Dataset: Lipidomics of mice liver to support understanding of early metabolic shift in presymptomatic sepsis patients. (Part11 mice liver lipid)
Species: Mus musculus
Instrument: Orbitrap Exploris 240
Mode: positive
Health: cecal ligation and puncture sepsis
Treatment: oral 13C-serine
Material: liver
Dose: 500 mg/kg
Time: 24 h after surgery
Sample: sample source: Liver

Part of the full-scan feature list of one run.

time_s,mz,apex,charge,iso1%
850,816.300,2.3e5,-,-
851,760.621,4.2e5,1,45
851,1067.643,3.8e5,1,84
851,759.566,2.6e5,-,-
851,1383.290,2.4e5,-,-
851,844.678,1.7e5,-,-
851,216.923,1.6e5,-,-
851,636.478,1.5e5,-,-
851,908.551,1.2e5,-,-
852,744.592,1.1e6,1,60
852,656.594,1.0e6,-,-
852,749.548,8.7e5,-,-
852,765.522,7.6e5,1,50
852,750.555,7.1e5,-,-
852,1140.734,4.6e5,1,90
852,203.086,3.7e5,-,-
852,772.622,2.7e5,1,48
852,203.081,2.5e5,-,-
852,786.639,2.4e5,-,-
852,740.222,2.2e5,3,86
852,778.585,2.1e5,-,-
852,690.502,2.0e5,1,36
852,1226.303,1.9e5,-,-
852,611.628,1.3e5,-,-
852,1013.752,1.2e5,-,-
852,1280.361,1.2e5,1,95
852,1336.397,1.2e6,1,110
852,634.614,9.5e5,1,48
852,1335.391,7.2e5,-,-
852,1315.292,4.0e5,1,127
852,1321.379,3.6e5,-,-
852,707.702,3.5e5,-,-
852,528.411,2.6e5,-,-
852,686.203,2.4e5,-,-
852,748.542,2.3e5,-,-
852,616.463,2.1e5,1,42
852,356.909,1.7e5,-,-
852,445.120,1.7e5,-,-
852,840.126,1.5e5,-,-
852,662.496,1.5e5,-,-
852,790.587,1.5e5,-,-
852,811.105,1.4e5,-,-
852,571.462,1.4e5,-,-
852,849.518,1.4e5,-,-
852,299.062,1.3e5,-,-
853,837.681,1.1e6,1,61
853,565.567,3.6e5,1,38
853,905.667,3.2e5,-,-
853,720.873,1.6e5,-,-
853,869.146,1.5e5,-,-
854,639.660,1.9e5,-,-
854,732.545,1.8e5,-,-
854,774.565,1.5e5,-,-
854,798.594,1.4e5,-,-
854,696.650,1.3e5,-,-
854,779.249,1.2e5,-,-
854,1281.975,1.2e5,-,-
854,681.498,5.4e5,1,42
854,597.545,5.3e5,1,43
854,269.226,3.7e5,-,-
854,704.510,2.2e5,-,-
855,687.515,9.7e5,1,42
855,670.635,7.0e5,1,43
855,313.274,4.7e5,-,-
855,341.305,4.2e5,-,-
855,749.484,4.0e5,1,33
855,1232.039,3.9e5,1,62
855,677.486,3.3e5,1,38
855,817.473,2.6e5,-,-
855,710.395,1.8e5,-,-
856,755.501,3.0e5,-,-
856,750.408,2.1e5,1,63
856,1006.865,1.4e5,-,-
856,740.640,1.3e5,-,-
856,1242.080,3.0e5,1,92
856,1322.321,1.3e5,-,-
857,640.588,9.6e5,1,41
857,1057.275,7.0e5,1,96
857,1056.275,5.8e5,-,-
857,950.801,2.6e5,1,70
857,716.641,2.4e5,-,-
857,668.618,1.7e5,-,-
857,682.635,1.2e5,-,-
857,978.832,1.2e5,1,76
858,645.543,1.2e6,1,41
858,1170.417,7.8e5,1,117
858,721.596,5.2e5,1,48
858,671.560,5.1e5,1,42
858,661.518,4.4e5,1,52
858,1143.385,3.4e5,1,85
858,1155.381,3.3e5,1,115
858,1142.382,2.6e5,-,-
858,687.533,1.8e5,-,-
858,815.596,1.3e5,-,-
858,666.604,5.6e5,1,38
858,681.484,2.8e5,-,-
858,1135.286,1.8e5,1,75
858,1174.306,1.5e5,1,86
858,695.558,1.3e5,-,-
858,587.548,1.3e5,-,-
